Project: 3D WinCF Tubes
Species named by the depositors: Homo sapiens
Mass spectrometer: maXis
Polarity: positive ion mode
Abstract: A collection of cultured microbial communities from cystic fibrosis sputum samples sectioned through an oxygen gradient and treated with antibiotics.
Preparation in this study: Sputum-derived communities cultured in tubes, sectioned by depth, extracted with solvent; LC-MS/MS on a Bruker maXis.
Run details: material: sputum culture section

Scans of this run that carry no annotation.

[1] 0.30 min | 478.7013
over 20% | 112.894,114.894,116.889,122.925,126.052,127.086,155.076,174.890,180.902,196.875,212.847,235.057,236.034,244.125,254.822,256.815,260.850,276.133,278.819,283.175,288.088,292.786,297.104,316.828,322.145,330.078,344.095,355.074,360.087,411.161,422.107,463.197,466.280,476.194,476.268

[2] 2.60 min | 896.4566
over 20% | 896.448
5 to 20% | 127.081,145.049,155.080,167.139,186.080,204.094,305.082,325.158,331.151,360.700,407.235,425.024,437.749,438.248,471.214,496.260,516.257,528.108,548.246,551.173,563.318,565.270,602.153,602.675,614.297,632.352,635.290,643.780,654.274,697.263,720.380,735.655,742.351,873.483,893.453

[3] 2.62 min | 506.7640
over 20% | 127.084,129.103,155.080,156.084,235.116,244.128,283.178,361.697,380.234,429.723,486.229
5 to 20% | 52.081,102.969,105.071,155.055,169.059,170.087,186.115,186.861,195.106,207.084,227.107,245.111,252.131,258.111,259.127,369.149,382.198,389.206,410.233,410.732,437.116,457.744,460.178,484.252,495.286

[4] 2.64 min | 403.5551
over 20% | 110.071,111.076,129.101,136.075,140.083,166.108,186.126,219.133,222.128,231.142,232.147,240.132,245.114,252.140,275.104,277.141,279.166,282.151,283.178,292.121,293.167,294.163,380.229,381.225,391.218
5 to 20% | 130.105,155.081,159.110,182.123,197.104,199.113,246.118,273.103,295.161,373.197,375.205

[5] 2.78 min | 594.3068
over 20% | 105.065,126.055,127.084,155.083,195.117,198.090,199.071,216.098,224.098,245.114,246.115,252.132,266.113,273.120,274.122,311.133,353.142,354.152,361.201,380.232,409.720,458.252,467.220,477.279,486.759,487.271,527.287,528.276,574.331,594.303
5 to 20% | 129.100,155.105,181.058,256.091,335.129,458.752

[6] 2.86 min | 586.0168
over 20% | 127.087,155.080,204.103,213.122,466.273,491.203
5 to 20% | 84.042,110.070,115.083,116.069,128.090,156.082,195.113,203.103,226.124,227.123,229.163,252.136,254.162,269.158,287.166,296.183,303.140,337.673,349.156,357.208,380.191,391.194,405.705,471.266,478.205,487.276,506.342,564.768,584.250,584.288

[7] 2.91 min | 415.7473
over 20% | 213.127,327.214,328.215
5 to 20% | 84.078,110.069,114.050,115.088,118.087,127.088,134.911,136.073,149.128,164.110,194.123,195.115,199.143,215.131,225.147,243.126,244.131,247.165,253.146,254.155,261.164,267.173,275.091,295.696,299.149,299.218,301.095,309.683,310.173,311.183,344.711,358.212,407.239

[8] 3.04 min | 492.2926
over 20% | 345.225,492.295
5 to 20% | 101.067,110.069,131.049,152.038,174.053,175.127,185.086,188.048,202.086,204.089,213.125,217.095,252.131,272.263,282.155,284.159,290.691,305.166,313.156,326.208,330.208,338.201,341.178,344.059,345.022,345.274,346.221,364.668,367.204,406.153,449.232,457.265,467.262,485.230

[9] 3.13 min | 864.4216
over 20% | 148.076,226.117,258.106,266.115,275.139,335.175,363.161,372.150,389.177,390.184,448.253,449.259,476.250,477.257,533.268,534.269,559.230,590.300,696.364,718.354,847.416
5 to 20% | 182.029,207.119,243.108,257.123,279.113,279.138,314.145,332.157,364.172,366.146,372.093,431.202,437.088,607.318,848.357

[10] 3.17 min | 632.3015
over 20% | 103.122,115.050,187.103,203.102,204.108,238.119,245.102,266.113,297.114,313.149,316.362,340.155,363.161,387.245,392.176,401.177,443.128,448.258,449.215,455.176,456.173,456.683,459.192,465.093,533.270,583.258,587.266
5 to 20% | 109.097,182.064,209.095,227.078,259.077,365.192,374.170,450.181,553.725

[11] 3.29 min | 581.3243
over 20% | 86.094,279.133
5 to 20% | 83.976,84.043,148.061,214.170,216.102,230.155,258.102,261.116,261.165,264.173,268.090,280.138,286.119,302.183,309.197,309.689,310.189,328.111,332.005,346.129,347.129,358.219,358.709,361.123,363.148,386.220,393.190,409.166,424.269,440.169,448.651,467.201,510.218,562.248

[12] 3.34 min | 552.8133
over 20% | 279.133,281.173
5 to 20% | 113.090,120.080,133.061,184.124,190.032,203.103,246.130,270.192,271.187,280.135,281.137,282.182,329.705,330.203,349.388,350.160,367.253,414.246,414.771,458.842,465.297,550.290
up to 5% | 126.067,144.064,173.092,180.033,181.110,196.103,205.018,233.151,309.193,389.220,445.238,460.251
